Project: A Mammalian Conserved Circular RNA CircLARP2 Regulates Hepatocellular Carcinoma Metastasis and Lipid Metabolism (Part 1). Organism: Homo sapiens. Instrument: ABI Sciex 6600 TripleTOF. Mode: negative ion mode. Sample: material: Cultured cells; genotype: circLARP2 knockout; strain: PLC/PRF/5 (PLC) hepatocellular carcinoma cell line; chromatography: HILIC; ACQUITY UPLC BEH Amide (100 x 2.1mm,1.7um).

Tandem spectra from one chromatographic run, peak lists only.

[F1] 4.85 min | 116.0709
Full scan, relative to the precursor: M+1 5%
# peak_mz	Rel. Int.
116.072	100

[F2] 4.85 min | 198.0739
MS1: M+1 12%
# peak_mz	Rel. Int.
116.072	100

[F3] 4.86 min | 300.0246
# peak_mz	Rel. Int.
59.016	100
202.050	58
218.017	53
107.052	36
106.045	30
72.011	14
141.013	13
89.022	5
156.042	5

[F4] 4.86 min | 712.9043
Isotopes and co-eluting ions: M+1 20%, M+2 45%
# peak_mz	Rel. Int.
141.016	100
320.995	92
336.971	37
223.020	35
238.993	30
156.991	29
418.970	21

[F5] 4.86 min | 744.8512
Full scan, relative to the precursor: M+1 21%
# peak_mz	Rel. Int.
156.989	100
352.944	79
254.967	33
450.918	24
141.018	16
320.992	16
223.018	7
238.990	6
336.971	6
59.015	4

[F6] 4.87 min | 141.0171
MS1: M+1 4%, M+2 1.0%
# peak_mz	Rel. Int.
59.016	100

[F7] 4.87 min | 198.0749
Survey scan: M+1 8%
# peak_mz	Rel. Int.
116.071	100
59.012	19

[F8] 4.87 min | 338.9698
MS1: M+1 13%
# peak_mz	Rel. Int.
59.014	100
141.018	38

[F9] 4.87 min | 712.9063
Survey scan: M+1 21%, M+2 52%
# peak_mz	Rel. Int.
141.016	100
320.993	70
223.018	30
238.993	29
336.966	24
156.991	14
418.970	13

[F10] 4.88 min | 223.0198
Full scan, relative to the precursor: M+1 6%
# peak_mz	Rel. Int.
59.014	100

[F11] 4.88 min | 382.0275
# peak_mz	Rel. Int.
202.048	100
141.016	16
218.025	12
59.013	9
107.052	7

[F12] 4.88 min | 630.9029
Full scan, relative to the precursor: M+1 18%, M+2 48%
# peak_mz	Rel. Int.
141.018	100
156.991	36
238.993	28
336.966	13
223.018	11
254.972	5
305.022	5
198.079	5

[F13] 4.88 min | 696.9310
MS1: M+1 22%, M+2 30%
# peak_mz	Rel. Int.
141.016	100
305.024	56
223.018	51
320.995	49
402.996	20
238.993	14
156.993	8
418.970	7
336.966	6

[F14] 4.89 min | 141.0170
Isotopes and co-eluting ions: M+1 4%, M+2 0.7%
# peak_mz	Rel. Int.
59.017	100

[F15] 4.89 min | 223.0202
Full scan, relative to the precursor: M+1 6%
# peak_mz	Rel. Int.
59.014	100

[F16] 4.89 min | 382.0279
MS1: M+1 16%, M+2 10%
# peak_mz	Rel. Int.
202.048	100
116.071	25
218.021	15
107.047	7
198.073	6

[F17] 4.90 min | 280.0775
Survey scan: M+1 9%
# peak_mz	Rel. Int.
116.074	100
59.014	7

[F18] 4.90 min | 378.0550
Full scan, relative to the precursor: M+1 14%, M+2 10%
# peak_mz	Rel. Int.
116.071	100
198.075	19
59.015	7
141.019	7

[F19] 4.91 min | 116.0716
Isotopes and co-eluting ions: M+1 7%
# peak_mz	Rel. Int.
116.072	100
116.081	100

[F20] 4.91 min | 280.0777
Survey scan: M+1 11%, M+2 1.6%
# peak_mz	Rel. Int.
116.072	100
59.014	7

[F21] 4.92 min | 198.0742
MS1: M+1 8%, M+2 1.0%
# peak_mz	Rel. Int.
116.074	100
59.017	5

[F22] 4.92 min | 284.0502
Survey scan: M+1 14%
# peak_mz	Rel. Int.
202.048	100
116.071	85
107.050	49
106.044	29
72.006	7

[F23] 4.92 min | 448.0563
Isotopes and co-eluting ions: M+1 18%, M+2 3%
# peak_mz	Rel. Int.
202.048	100
284.049	58

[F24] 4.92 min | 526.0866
# peak_mz	Rel. Int.
198.075	100
141.018	31
116.069	22
280.073	7
284.049	6
202.046	6

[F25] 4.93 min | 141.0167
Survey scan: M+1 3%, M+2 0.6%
# peak_mz	Rel. Int.
59.018	100

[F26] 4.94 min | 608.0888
# peak_mz	Rel. Int.
198.075	100
141.016	35
280.078	25
362.079	18
223.020	11
284.055	9
305.019	7
116.072	6

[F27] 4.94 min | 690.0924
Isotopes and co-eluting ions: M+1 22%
# peak_mz	Rel. Int.
198.073	100
362.081	72
141.018	48
305.024	45
280.078	44
444.082	34
223.020	21
387.026	15
116.071	8
366.060	4

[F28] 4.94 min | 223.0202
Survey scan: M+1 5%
# peak_mz	Rel. Int.
59.019	100

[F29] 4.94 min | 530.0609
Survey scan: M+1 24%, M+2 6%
# peak_mz	Rel. Int.
284.050	100
59.014	52
141.016	39
202.046	33
366.055	17

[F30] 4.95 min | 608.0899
# peak_mz	Rel. Int.
198.075	100
141.016	33
280.078	28
362.081	16
284.050	12
223.020	10
305.029	7
116.072	4

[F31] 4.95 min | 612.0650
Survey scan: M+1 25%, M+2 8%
# peak_mz	Rel. Int.
284.050	100
366.052	60
198.075	34
448.053	17
141.016	12
202.050	11
280.078	10
362.076	4
285.052	4

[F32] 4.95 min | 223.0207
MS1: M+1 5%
# peak_mz	Rel. Int.
59.017	100

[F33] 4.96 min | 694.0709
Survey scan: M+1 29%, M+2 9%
# peak_mz	Rel. Int.
141.018	100
366.057	33
59.013	21
448.061	19
284.052	14
530.059	5

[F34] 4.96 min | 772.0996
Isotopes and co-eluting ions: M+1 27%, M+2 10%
# peak_mz	Rel. Int.
362.081	100
444.078	94
305.021	54
387.028	50
280.080	36
198.077	31
526.084	24
141.014	20
223.020	18
366.054	12
469.026	10
448.061	7
284.056	5
608.073	5

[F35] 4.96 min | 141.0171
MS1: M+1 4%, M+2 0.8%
# peak_mz	Rel. Int.
59.018	100

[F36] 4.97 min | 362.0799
# peak_mz	Rel. Int.
116.071	100
59.014	21
198.073	16
141.019	4

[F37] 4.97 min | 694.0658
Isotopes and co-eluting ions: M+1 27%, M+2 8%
# peak_mz	Rel. Int.
366.054	100
448.055	82
284.047	75
328.991	15
530.055	11
141.014	7
410.986	6
449.070	4

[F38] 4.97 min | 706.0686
# peak_mz	Rel. Int.
198.077	100
362.073	82
305.019	56
444.081	51
280.071	39
141.016	39
366.059	37
223.018	26
448.052	18
284.056	17
387.030	14
202.048	8
328.979	6

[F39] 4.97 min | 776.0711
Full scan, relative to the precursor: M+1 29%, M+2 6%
# peak_mz	Rel. Int.
448.055	100
366.054	63
530.052	53
284.049	23
612.047	15
198.075	12
449.061	6
141.016	6
305.016	4
444.072	4
362.070	4

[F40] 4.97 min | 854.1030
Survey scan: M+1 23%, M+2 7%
# peak_mz	Rel. Int.
444.081	100
526.077	87
362.078	83
305.021	60
387.025	47
608.087	35
469.026	34
198.071	16
448.055	14
141.016	14
551.031	12
223.022	11
366.059	11
280.080	9
690.079	9
633.029	9
530.065	7
362.969	5
284.042	5
362.985	4

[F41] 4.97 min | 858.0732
# peak_mz	Rel. Int.
530.059	100
448.058	67
612.068	40
366.049	36
387.022	25
305.019	20
444.075	19
362.081	18
694.064	13
526.087	11
469.020	9
141.018	8
223.022	5
284.044	5
608.094	5

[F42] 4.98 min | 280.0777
# peak_mz	Rel. Int.
116.072	100
59.018	12

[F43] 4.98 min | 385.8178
# peak_mz	Rel. Int.
141.016	100
59.014	56
116.071	32

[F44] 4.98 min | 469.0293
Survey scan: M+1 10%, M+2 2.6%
# peak_mz	Rel. Int.
141.023	100
59.014	20
223.018	8

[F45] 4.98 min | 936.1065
# peak_mz	Rel. Int.
608.080	100
444.078	62
526.087	59
387.028	54
551.031	45
690.086	42
469.022	36
305.016	35
362.081	24
633.029	21
772.088	21
715.035	19
574.985	18
656.984	16
223.018	14
141.014	13
410.986	12
492.987	11
739.005	9
797.040	8
198.075	5
280.075	5

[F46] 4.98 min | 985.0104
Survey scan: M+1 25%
# peak_mz	Rel. Int.
738.994	100
821.007	73
656.998	69
574.985	34
902.998	18
492.987	14
410.984	9
608.094	6
740.014	4

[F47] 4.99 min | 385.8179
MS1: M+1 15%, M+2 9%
# peak_mz	Rel. Int.
141.021	100
59.015	62

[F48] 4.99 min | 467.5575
# peak_mz	Rel. Int.
141.018	100
143.019	50
142.021	17
124.006	14
59.015	12
61.018	6
206.012	6

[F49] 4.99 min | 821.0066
# peak_mz	Rel. Int.
410.986	100
574.988	89
492.996	66
657.002	43
328.984	32
739.009	7
305.023	5

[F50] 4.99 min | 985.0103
# peak_mz	Rel. Int.
738.986	100
656.988	75
820.995	64
574.985	33
903.003	25
492.987	16
410.986	10
739.999	7

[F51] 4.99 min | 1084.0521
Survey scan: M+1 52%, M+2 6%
# peak_mz	Rel. Int.
633.032	100
387.022	86
715.035	84
551.028	83
469.016	74
961.044	67
879.037	61
797.040	60
305.019	59
1043.057	35
1043.025	25
821.016	24
223.016	21
141.016	20
821.998	18
903.007	16
634.040	16
738.994	15
903.982	15
657.006	12
716.046	12
798.048	12

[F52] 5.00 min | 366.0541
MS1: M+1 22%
# peak_mz	Rel. Int.
202.054	100
107.056	6

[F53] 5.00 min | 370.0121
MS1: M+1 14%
# peak_mz	Rel. Int.
124.007	100
202.048	9
79.957	6

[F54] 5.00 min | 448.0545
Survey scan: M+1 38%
# peak_mz	Rel. Int.
202.046	100
284.052	79
124.007	20
202.020	6

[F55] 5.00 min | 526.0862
# peak_mz	Rel. Int.
198.077	100
141.016	32
116.071	24
116.972	7
280.080	6
59.016	6
223.022	5

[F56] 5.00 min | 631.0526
# peak_mz	Rel. Int.
141.016	100
223.020	28
305.019	13

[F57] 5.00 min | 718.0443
# peak_mz	Rel. Int.
305.021	100
387.025	68
223.016	49
141.018	45
469.020	11
306.031	8
307.027	6
388.026	4
390.036	4
308.030	4

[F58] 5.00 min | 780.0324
# peak_mz	Rel. Int.
305.026	100
387.031	73
223.016	53
370.017	43
141.016	42
452.017	41
288.011	26
206.010	22
534.026	16
469.026	11
124.009	7

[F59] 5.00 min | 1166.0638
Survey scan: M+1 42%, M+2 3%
# peak_mz	Rel. Int.
387.025	100
305.016	63
551.031	47
469.023	46
715.046	44
633.040	41
1043.043	37
797.036	35
1125.040	34
961.045	34
879.058	30
223.018	24
141.019	12
716.024	12
880.029	8
634.034	7
962.064	6
1044.051	6
716.054	5
470.043	4
552.037	4
798.060	4

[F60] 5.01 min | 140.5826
# peak_mz	Rel. Int.
59.016	100
